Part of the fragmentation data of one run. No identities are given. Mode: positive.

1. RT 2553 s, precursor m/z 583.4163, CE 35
Abundant (above 50% of base peak) at m/z 492.372.
Less abundant (15-50%) at m/z 491.324	566.519.
Low abundance (below 15%) at m/z 221.148	222.214	378.242	425.325	426.371	478.435	565.458.

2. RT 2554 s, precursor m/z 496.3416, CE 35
Abundant (above 50% of base peak) at m/z 478.355.
Less abundant (15-50%) at m/z 184.165.

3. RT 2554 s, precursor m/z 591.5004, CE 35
Abundant (above 50% of base peak) at m/z 313.261	335.284	573.484.
Less abundant (15-50%) at m/z 261.197	317.336	572.856.
Low abundance (below 15%) at m/z 243.221	279.321	499.351	547.306.

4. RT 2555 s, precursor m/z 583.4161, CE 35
Abundant (above 50% of base peak) at m/z 491.363.
Less abundant (15-50%) at m/z 221.123	492.397.
Low abundance (below 15%) at m/z 207.151	375.387	377.352	425.352	477.312	565.419	566.401.

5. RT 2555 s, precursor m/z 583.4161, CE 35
Abundant (above 50% of base peak) at m/z 492.390.
Less abundant (15-50%) at m/z 221.074	491.355	566.454.
Low abundance (below 15%) at m/z 222.168	378.286	425.287	426.419	478.367	565.534.

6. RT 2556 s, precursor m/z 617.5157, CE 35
Abundant (above 50% of base peak) at m/z 599.428.
Less abundant (15-50%) at m/z 525.473	543.460.
Low abundance (below 15%) at m/z 337.290	339.273	491.539	505.421	519.492	533.372	581.505.

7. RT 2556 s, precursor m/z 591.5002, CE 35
Abundant (above 50% of base peak) at m/z 313.269	573.441.
Less abundant (15-50%) at m/z 261.264	317.252	335.302.
Low abundance (below 15%) at m/z 243.281	279.223	299.315	499.351	547.372.

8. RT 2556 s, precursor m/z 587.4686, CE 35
Abundant (above 50% of base peak) at m/z 569.397.
Less abundant (15-50%) at m/z 495.501.
Low abundance (below 15%) at m/z 461.379	475.372	477.434	489.312	494.560	503.453	513.468	531.429.

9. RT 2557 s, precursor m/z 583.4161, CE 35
Abundant (above 50% of base peak) at m/z 491.382.
Less abundant (15-50%) at m/z 221.114	492.400	565.317.
Low abundance (below 15%) at m/z 209.075	377.335	425.315	477.458	547.396	566.460.

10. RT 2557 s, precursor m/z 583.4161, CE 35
Abundant (above 50% of base peak) at m/z 492.397.
Less abundant (15-50%) at m/z 221.177	491.363	566.477.
Low abundance (below 15%) at m/z 222.152	377.366	425.431	426.446	478.399	565.595.

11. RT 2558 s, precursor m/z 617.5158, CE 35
Abundant (above 50% of base peak) at m/z 599.507.
Less abundant (15-50%) at m/z 525.494	543.552.
Low abundance (below 15%) at m/z 337.317	339.382	505.471	519.386	533.340	561.471	598.905.

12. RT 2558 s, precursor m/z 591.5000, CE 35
Abundant (above 50% of base peak) at m/z 313.303	573.396.
Less abundant (15-50%) at m/z 261.198	335.284.
Low abundance (below 15%) at m/z 317.310	499.548	547.372.

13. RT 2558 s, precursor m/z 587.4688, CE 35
Abundant (above 50% of base peak) at m/z 569.362.
Less abundant (15-50%) at m/z 495.436.
Low abundance (below 15%) at m/z 447.276	461.388	475.381	477.445	489.460	503.361	513.385	531.581.

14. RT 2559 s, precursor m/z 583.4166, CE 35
Abundant (above 50% of base peak) at m/z 491.394.
Less abundant (15-50%) at m/z 492.378	565.412.
Low abundance (below 15%) at m/z 221.121	364.305	377.367	385.320	425.297	477.294	566.490.

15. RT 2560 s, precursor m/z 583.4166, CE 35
Abundant (above 50% of base peak) at m/z 492.388.
Less abundant (15-50%) at m/z 491.388	566.414.
Low abundance (below 15%) at m/z 221.259	378.328	425.463	426.398	478.377	548.459	565.503.

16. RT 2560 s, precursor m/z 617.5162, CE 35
Abundant (above 50% of base peak) at m/z 599.418.
Less abundant (15-50%) at m/z 525.436.
Low abundance (below 15%) at m/z 335.415	337.306	339.310	505.526	507.547	519.393	533.499	543.459.

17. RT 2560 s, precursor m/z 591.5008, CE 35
Abundant (above 50% of base peak) at m/z 313.292	335.360	573.395.
Less abundant (15-50%) at m/z 317.260.
Low abundance (below 15%) at m/z 243.205	279.216	299.224	499.412	547.287.

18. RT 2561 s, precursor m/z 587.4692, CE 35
Abundant (above 50% of base peak) at m/z 569.423.
Less abundant (15-50%) at m/z 495.468.
Low abundance (below 15%) at m/z 475.375	477.405	489.349	503.427	513.438	517.515	531.434	551.504.

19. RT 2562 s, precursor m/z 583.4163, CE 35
Abundant (above 50% of base peak) at m/z 491.385.
Less abundant (15-50%) at m/z 221.102	492.356	565.338.
Low abundance (below 15%) at m/z 209.200	377.349	385.230	425.331	477.320	566.516.

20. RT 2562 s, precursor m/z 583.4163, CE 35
Abundant (above 50% of base peak) at m/z 492.368.
Less abundant (15-50%) at m/z 491.314	566.459.
Low abundance (below 15%) at m/z 221.193	222.239	378.287	425.352	426.365	478.427	565.551.

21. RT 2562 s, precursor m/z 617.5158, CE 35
Abundant (above 50% of base peak) at m/z 599.445.
Less abundant (15-50%) at m/z 525.478	543.438.
Low abundance (below 15%) at m/z 337.341	339.346	505.467	507.536	519.444	533.402	581.555.

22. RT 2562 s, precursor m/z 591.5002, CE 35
Abundant (above 50% of base peak) at m/z 313.317	573.423.
Less abundant (15-50%) at m/z 261.280	335.347.
Low abundance (below 15%) at m/z 317.274	499.551.

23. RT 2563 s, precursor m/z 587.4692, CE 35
Abundant (above 50% of base peak) at m/z 569.431.
Less abundant (15-50%) at m/z 495.435.
Low abundance (below 15%) at m/z 461.387	463.284	475.346	477.527	489.569	503.406	513.425	531.410.

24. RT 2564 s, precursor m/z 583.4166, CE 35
Abundant (above 50% of base peak) at m/z 491.393.
Less abundant (15-50%) at m/z 492.376.
Low abundance (below 15%) at m/z 221.202	377.354	385.318	399.260	425.342	477.446	565.429	566.470.

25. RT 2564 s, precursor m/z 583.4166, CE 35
Abundant (above 50% of base peak) at m/z 492.410.
Less abundant (15-50%) at m/z 491.501	566.479.
Low abundance (below 15%) at m/z 221.132	222.151	378.366	425.481	426.385	478.342	565.846.

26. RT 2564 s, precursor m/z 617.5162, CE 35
Abundant (above 50% of base peak) at m/z 599.474.
Less abundant (15-50%) at m/z 525.476.
Low abundance (below 15%) at m/z 337.340	339.336	505.525	507.423	519.505	533.406	543.489	581.448.

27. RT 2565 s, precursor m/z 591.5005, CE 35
Abundant (above 50% of base peak) at m/z 313.308	573.395.
Less abundant (15-50%) at m/z 261.213	317.374	335.290.
Low abundance (below 15%) at m/z 279.160	299.262.

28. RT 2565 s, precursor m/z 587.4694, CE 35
Abundant (above 50% of base peak) at m/z 569.408.
Less abundant (15-50%) at m/z 495.576.
Low abundance (below 15%) at m/z 337.295	475.463	477.466	489.464	494.886	503.467	513.474	531.459.

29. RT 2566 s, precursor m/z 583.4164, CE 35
Abundant (above 50% of base peak) at m/z 491.405.
Less abundant (15-50%) at m/z 221.140	492.471	565.416.
Low abundance (below 15%) at m/z 364.225	377.134	399.261	425.346	477.381	566.367.

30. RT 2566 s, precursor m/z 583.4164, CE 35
Abundant (above 50% of base peak) at m/z 492.397.
Less abundant (15-50%) at m/z 491.391	565.940	566.558.
Low abundance (below 15%) at m/z 221.155	222.125	378.299	425.270	426.404	478.384.

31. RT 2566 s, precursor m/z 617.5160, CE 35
Abundant (above 50% of base peak) at m/z 599.428.
Less abundant (15-50%) at m/z 525.502	543.409.
Low abundance (below 15%) at m/z 337.369	339.301	505.480	519.398	533.456	561.506	581.520.

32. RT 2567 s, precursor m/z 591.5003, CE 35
Abundant (above 50% of base peak) at m/z 313.378	573.399.
Less abundant (15-50%) at m/z 317.321	335.339.
Low abundance (below 15%) at m/z 243.256	499.413	547.332.

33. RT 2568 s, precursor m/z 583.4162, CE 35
Abundant (above 50% of base peak) at m/z 491.379.
Less abundant (15-50%) at m/z 221.098	492.352	565.421.
Low abundance (below 15%) at m/z 377.196	385.329	399.323	425.333	477.387	566.440.

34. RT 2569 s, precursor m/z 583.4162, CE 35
Abundant (above 50% of base peak) at m/z 492.387.
Less abundant (15-50%) at m/z 491.398	566.448.
Low abundance (below 15%) at m/z 221.179	222.228	378.357	425.444	426.437	478.417	565.538.

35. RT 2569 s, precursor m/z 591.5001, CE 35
Abundant (above 50% of base peak) at m/z 313.305	573.407.
Less abundant (15-50%) at m/z 261.247	335.365.
Low abundance (below 15%) at m/z 243.203	299.358	317.388	499.583.

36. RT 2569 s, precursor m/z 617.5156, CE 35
Abundant (above 50% of base peak) at m/z 599.429.
Less abundant (15-50%) at m/z 525.463	543.438.
Low abundance (below 15%) at m/z 337.243	339.372	505.516	519.394	533.498	561.597	581.514.

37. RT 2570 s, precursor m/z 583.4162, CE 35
Abundant (above 50% of base peak) at m/z 491.360.
Less abundant (15-50%) at m/z 492.332	565.369.
Low abundance (below 15%) at m/z 221.151	364.326	399.403	425.243	477.320	547.383	566.457.

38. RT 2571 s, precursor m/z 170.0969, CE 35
Abundant (above 50% of base peak) at m/z 92.004.
Less abundant (15-50%) at m/z 93.090.
Low abundance (below 15%) at m/z 59.074	128.022	141.921	143.105	152.014	153.087	155.166.

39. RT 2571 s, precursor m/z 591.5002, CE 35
Abundant (above 50% of base peak) at m/z 313.313	335.267	573.549.
Less abundant (15-50%) at m/z 261.200	317.321.
Low abundance (below 15%) at m/z 243.225	279.349	299.331	499.459	572.945.

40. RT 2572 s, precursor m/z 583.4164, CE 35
Abundant (above 50% of base peak) at m/z 491.326.
Less abundant (15-50%) at m/z 221.098	492.423	565.271.
Low abundance (below 15%) at m/z 375.314	377.305	385.399	425.354	477.391	566.504.

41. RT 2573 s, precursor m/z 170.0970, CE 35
Abundant (above 50% of base peak) at m/z 91.970.
Less abundant (15-50%) at m/z 93.083.
Low abundance (below 15%) at m/z 65.079	127.982	129.041	142.175	143.182	151.975	153.062	155.058.

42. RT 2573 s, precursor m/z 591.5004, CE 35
Abundant (above 50% of base peak) at m/z 313.292	335.308	573.424.
Less abundant (15-50%) at m/z 261.200	317.249.
Low abundance (below 15%) at m/z 243.302	279.347	299.344	499.371	572.791.

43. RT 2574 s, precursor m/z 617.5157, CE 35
Abundant (above 50% of base peak) at m/z 599.438.
Less abundant (15-50%) at m/z 525.478.
Low abundance (below 15%) at m/z 337.309	339.403	505.490	519.383	533.388	543.551	561.473	581.457.

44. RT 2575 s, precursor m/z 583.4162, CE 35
Abundant (above 50% of base peak) at m/z 491.344.
Less abundant (15-50%) at m/z 221.104	492.313	565.432.
Low abundance (below 15%) at m/z 247.106	377.356	425.287	477.432	564.719	566.458.

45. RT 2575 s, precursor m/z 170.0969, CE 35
Abundant (above 50% of base peak) at m/z 91.977.
Less abundant (15-50%) at m/z 93.110	153.139.
Low abundance (below 15%) at m/z 65.036	143.164	152.116	155.074.

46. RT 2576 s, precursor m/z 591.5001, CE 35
Abundant (above 50% of base peak) at m/z 313.300	573.446.
Less abundant (15-50%) at m/z 335.241.
Low abundance (below 15%) at m/z 243.288	279.291	299.234	499.519	517.267.

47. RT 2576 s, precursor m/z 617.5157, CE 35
Abundant (above 50% of base peak) at m/z 599.414.
Less abundant (15-50%) at m/z 525.541	543.498.
Low abundance (below 15%) at m/z 337.299	491.378	505.469	519.483	533.519	561.400	581.412.

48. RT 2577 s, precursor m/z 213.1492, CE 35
Abundant (above 50% of base peak) at m/z 181.110.
Low abundance (below 15%) at m/z 182.101.

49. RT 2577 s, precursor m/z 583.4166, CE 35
Abundant (above 50% of base peak) at m/z 491.394.
Less abundant (15-50%) at m/z 221.120	565.363.
Low abundance (below 15%) at m/z 364.403	377.310	385.220	399.413	425.301	477.418	547.458.

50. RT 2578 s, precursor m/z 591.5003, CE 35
Abundant (above 50% of base peak) at m/z 313.386	335.326	573.376.
Less abundant (15-50%) at m/z 261.243	317.280.
Low abundance (below 15%) at m/z 243.309	279.333	499.468.

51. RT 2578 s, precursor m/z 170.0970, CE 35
Abundant (above 50% of base peak) at m/z 92.037.
Low abundance (below 15%) at m/z 84.081	110.105	128.144	129.041	142.007	143.116	152.086	153.072	155.162.

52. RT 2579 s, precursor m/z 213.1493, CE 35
Abundant (above 50% of base peak) at m/z 181.100.
Low abundance (below 15%) at m/z 182.183.

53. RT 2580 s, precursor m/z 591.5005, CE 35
Abundant (above 50% of base peak) at m/z 313.329	335.346	573.407.
Less abundant (15-50%) at m/z 261.299.
Low abundance (below 15%) at m/z 317.350	499.486.

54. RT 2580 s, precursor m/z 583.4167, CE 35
Abundant (above 50% of base peak) at m/z 491.380.
Less abundant (15-50%) at m/z 565.427.
Low abundance (below 15%) at m/z 209.259	221.124	364.263	377.281	385.298	399.403	425.389	477.284.

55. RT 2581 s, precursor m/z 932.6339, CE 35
Abundant (above 50% of base peak) at m/z 591.154.
Less abundant (15-50%) at m/z 491.315	573.521	653.449	655.290	681.606	683.322.
Low abundance (below 15%) at m/z 313.234	335.249	913.397.

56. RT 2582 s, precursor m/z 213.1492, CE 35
Abundant (above 50% of base peak) at m/z 181.104.
Low abundance (below 15%) at m/z 182.128	195.073.

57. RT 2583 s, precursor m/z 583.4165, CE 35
Abundant (above 50% of base peak) at m/z 491.355.
Less abundant (15-50%) at m/z 565.436.
Low abundance (below 15%) at m/z 221.166	375.336	377.193	385.392	399.223	425.313	430.372	477.383.

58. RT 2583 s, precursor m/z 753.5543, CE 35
Abundant (above 50% of base peak) at m/z 735.444.
Less abundant (15-50%) at m/z 527.358	591.416	716.927	734.802.
Low abundance (below 15%) at m/z 313.346	509.337	590.465	675.155	699.446.

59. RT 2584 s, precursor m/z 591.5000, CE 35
Abundant (above 50% of base peak) at m/z 313.320	533.272	573.480.
Less abundant (15-50%) at m/z 261.221	335.326	574.407.
Low abundance (below 15%) at m/z 314.334	317.252	336.341	572.825.

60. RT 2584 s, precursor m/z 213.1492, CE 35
Abundant (above 50% of base peak) at m/z 181.102.
Low abundance (below 15%) at m/z 195.087.

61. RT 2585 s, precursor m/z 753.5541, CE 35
Abundant (above 50% of base peak) at m/z 734.884	735.570.
Less abundant (15-50%) at m/z 313.207	405.225	527.381	590.955	675.319	699.561	717.390.
Low abundance (below 15%) at m/z 708.252.

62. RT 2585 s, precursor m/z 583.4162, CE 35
Abundant (above 50% of base peak) at m/z 491.416.
Less abundant (15-50%) at m/z 565.340.
Low abundance (below 15%) at m/z 221.206	377.301	385.268	399.400	425.388	477.402	509.376	547.557.

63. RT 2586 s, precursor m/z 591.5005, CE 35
Abundant (above 50% of base peak) at m/z 313.320	533.319	573.387.
Less abundant (15-50%) at m/z 261.208	335.286.
Low abundance (below 15%) at m/z 243.230	314.270	317.257	574.445	575.342.

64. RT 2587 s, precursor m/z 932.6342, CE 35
Abundant (above 50% of base peak) at m/z 573.391	591.501	653.278.
Less abundant (15-50%) at m/z 313.349	335.293	590.897	655.455	681.448	683.571	914.457.

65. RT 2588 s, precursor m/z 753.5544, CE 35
Abundant (above 50% of base peak) at m/z 735.263.
Less abundant (15-50%) at m/z 591.246	675.366	717.480.
Low abundance (below 15%) at m/z 259.323	497.254	527.669	589.717	699.413	734.258.

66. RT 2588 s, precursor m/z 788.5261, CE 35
Abundant (above 50% of base peak) at m/z 647.371.
Low abundance (below 15%) at m/z 361.345	770.383.

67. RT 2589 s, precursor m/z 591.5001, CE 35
Abundant (above 50% of base peak) at m/z 313.365	533.318	573.404.
Less abundant (15-50%) at m/z 261.210	335.264.
Low abundance (below 15%) at m/z 243.254	314.362	317.318	336.344	574.414.

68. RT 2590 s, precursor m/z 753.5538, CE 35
Abundant (above 50% of base peak) at m/z 735.386.
Less abundant (15-50%) at m/z 313.365	591.499	675.304	708.134	717.080	717.692	734.539.
Low abundance (below 15%) at m/z 588.671	699.437.

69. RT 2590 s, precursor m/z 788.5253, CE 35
Abundant (above 50% of base peak) at m/z 647.329.
Low abundance (below 15%) at m/z 361.361	756.190	770.438.

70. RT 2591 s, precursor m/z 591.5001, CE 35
Abundant (above 50% of base peak) at m/z 313.299	533.413	573.461.
Less abundant (15-50%) at m/z 335.269.
Low abundance (below 15%) at m/z 243.221	261.245	317.295	336.415	572.799	574.417.

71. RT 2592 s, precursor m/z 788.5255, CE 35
Abundant (above 50% of base peak) at m/z 647.375.
Low abundance (below 15%) at m/z 361.363	770.360.

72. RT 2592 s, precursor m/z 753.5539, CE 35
Abundant (above 50% of base peak) at m/z 735.052	735.715.
Less abundant (15-50%) at m/z 527.428	591.382	675.358	699.403	717.363.
Low abundance (below 15%) at m/z 511.517	662.067	707.292.

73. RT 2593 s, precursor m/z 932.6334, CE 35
Abundant (above 50% of base peak) at m/z 591.410	653.188	655.486.
Less abundant (15-50%) at m/z 335.337	573.536	681.345	683.477	771.493	895.601.
Low abundance (below 15%) at m/z 914.479.

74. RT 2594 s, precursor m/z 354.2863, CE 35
Abundant (above 50% of base peak) at m/z 103.120	174.885.
Less abundant (15-50%) at m/z 267.055	336.833.
Low abundance (below 15%) at m/z 176.038	242.261	285.031	313.321	335.216	338.125.

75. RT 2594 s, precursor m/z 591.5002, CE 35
Abundant (above 50% of base peak) at m/z 313.318	335.273	573.437.
Less abundant (15-50%) at m/z 261.309	317.374.
Low abundance (below 15%) at m/z 243.231	279.300	499.391.

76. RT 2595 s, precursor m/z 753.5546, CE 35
Abundant (above 50% of base peak) at m/z 734.667	735.436.
Less abundant (15-50%) at m/z 509.370	527.595	590.943	591.581	681.524	699.096	708.394	717.157.

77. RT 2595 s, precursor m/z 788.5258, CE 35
Abundant (above 50% of base peak) at m/z 647.344.
Low abundance (below 15%) at m/z 361.318	770.459.

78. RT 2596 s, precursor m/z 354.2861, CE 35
Abundant (above 50% of base peak) at m/z 103.083	174.985.
Less abundant (15-50%) at m/z 174.223	267.078	336.837.
Low abundance (below 15%) at m/z 104.051	175.982	284.794	335.250	338.095.

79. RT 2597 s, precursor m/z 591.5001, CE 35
Abundant (above 50% of base peak) at m/z 313.356	335.359	573.408.
Less abundant (15-50%) at m/z 261.236	317.339.
Low abundance (below 15%) at m/z 243.279	279.271	499.541	517.529.

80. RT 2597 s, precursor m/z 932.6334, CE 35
Abundant (above 50% of base peak) at m/z 573.462	591.247	653.364.
Less abundant (15-50%) at m/z 335.320	655.237	681.425	771.758.
Low abundance (below 15%) at m/z 497.241	683.339	873.702.

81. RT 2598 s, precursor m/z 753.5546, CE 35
Abundant (above 50% of base peak) at m/z 735.289.
Less abundant (15-50%) at m/z 675.259	717.429.
Low abundance (below 15%) at m/z 405.321	590.776	591.546	643.376	657.381	699.541	734.498.

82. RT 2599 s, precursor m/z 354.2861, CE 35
Abundant (above 50% of base peak) at m/z 103.071	174.975.
Less abundant (15-50%) at m/z 267.039	336.735.
Low abundance (below 15%) at m/z 104.091	176.000	284.920	335.285	335.971	337.889.

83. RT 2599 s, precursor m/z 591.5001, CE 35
Abundant (above 50% of base peak) at m/z 313.264	335.304	573.392.
Less abundant (15-50%) at m/z 261.319.
Low abundance (below 15%) at m/z 243.305	279.163	299.316	317.264	499.484.

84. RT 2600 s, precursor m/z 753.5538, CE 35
Abundant (above 50% of base peak) at m/z 735.081.
Less abundant (15-50%) at m/z 313.215	527.306	591.369	675.403	699.285	717.106	735.772	736.493.
Low abundance (below 15%) at m/z 589.598.

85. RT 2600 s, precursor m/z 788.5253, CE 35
Abundant (above 50% of base peak) at m/z 647.339.
Low abundance (below 15%) at m/z 361.304	770.427.

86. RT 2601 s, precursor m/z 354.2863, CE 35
Abundant (above 50% of base peak) at m/z 103.113	174.945.
Less abundant (15-50%) at m/z 267.057	336.920.
Low abundance (below 15%) at m/z 176.023	284.975	313.235	335.222	336.055	338.076.

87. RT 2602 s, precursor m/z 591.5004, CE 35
Abundant (above 50% of base peak) at m/z 313.298	335.287	573.436.
Less abundant (15-50%) at m/z 261.243	317.386.
Low abundance (below 15%) at m/z 279.328	499.485.

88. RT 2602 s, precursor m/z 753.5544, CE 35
Abundant (above 50% of base peak) at m/z 735.341.
Less abundant (15-50%) at m/z 313.296	591.190	675.359	699.318	717.550	734.562	743.635.
Low abundance (below 15%) at m/z 509.387	612.393.

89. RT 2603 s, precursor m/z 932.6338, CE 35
Abundant (above 50% of base peak) at m/z 573.521	590.925	591.589	653.462.
Less abundant (15-50%) at m/z 313.170	655.557	681.526	683.554	771.633.
Low abundance (below 15%) at m/z 913.599.

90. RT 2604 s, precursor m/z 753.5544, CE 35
Abundant (above 50% of base peak) at m/z 735.394.
Less abundant (15-50%) at m/z 497.452	675.387	717.604	734.685.
Low abundance (below 15%) at m/z 461.392	591.041	682.816	707.670	716.866.

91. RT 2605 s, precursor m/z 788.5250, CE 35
Abundant (above 50% of base peak) at m/z 647.363.
Low abundance (below 15%) at m/z 361.402	769.745	770.517.

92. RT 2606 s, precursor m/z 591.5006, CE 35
Abundant (above 50% of base peak) at m/z 533.359	573.492.
Less abundant (15-50%) at m/z 261.248	313.316	335.318.
Low abundance (below 15%) at m/z 243.236	314.319	317.308	572.773	574.493.

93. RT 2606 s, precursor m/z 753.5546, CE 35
Abundant (above 50% of base peak) at m/z 735.127.
Less abundant (15-50%) at m/z 675.377	699.519	709.287	717.369.
Low abundance (below 15%) at m/z 313.112	405.198	497.159	527.525	590.838.

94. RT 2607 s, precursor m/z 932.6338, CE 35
Abundant (above 50% of base peak) at m/z 591.332	653.413	655.321.
Less abundant (15-50%) at m/z 313.333	573.256	681.306	683.372	913.598	914.435.
Low abundance (below 15%) at m/z 577.518.

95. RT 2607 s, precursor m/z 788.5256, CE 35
Abundant (above 50% of base peak) at m/z 647.324.
Low abundance (below 15%) at m/z 361.308	770.545.

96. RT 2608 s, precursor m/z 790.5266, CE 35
Abundant (above 50% of base peak) at m/z 648.389	649.418	772.478.
Low abundance (below 15%) at m/z 361.205	362.320	496.241	534.327	647.045	754.535	771.434.

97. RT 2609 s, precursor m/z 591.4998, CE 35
Abundant (above 50% of base peak) at m/z 533.325	573.485.
Less abundant (15-50%) at m/z 313.300	335.293.
Low abundance (below 15%) at m/z 243.250	261.265	317.333	336.358	572.875	574.435.

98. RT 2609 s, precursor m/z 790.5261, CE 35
Abundant (above 50% of base peak) at m/z 648.416	649.408	772.542.
Less abundant (15-50%) at m/z 647.665	771.680.
Low abundance (below 15%) at m/z 361.204	362.228	478.420	496.341	534.388.

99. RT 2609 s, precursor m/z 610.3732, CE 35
Abundant (above 50% of base peak) at m/z 184.051.
Low abundance (below 15%) at m/z 551.372	591.564	592.335.

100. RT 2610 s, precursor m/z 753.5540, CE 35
Abundant (above 50% of base peak) at m/z 735.310.
Less abundant (15-50%) at m/z 675.400	708.804	709.594	717.246.
Low abundance (below 15%) at m/z 313.139	461.310	497.409	588.522	591.460.

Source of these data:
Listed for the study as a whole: Physcomitrium patens, blank sample
Acquired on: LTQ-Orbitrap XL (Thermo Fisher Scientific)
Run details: tissue: gametophore; organism: Physcomitrium patens; treatment: 34S treatment; strain: Gransden
Project: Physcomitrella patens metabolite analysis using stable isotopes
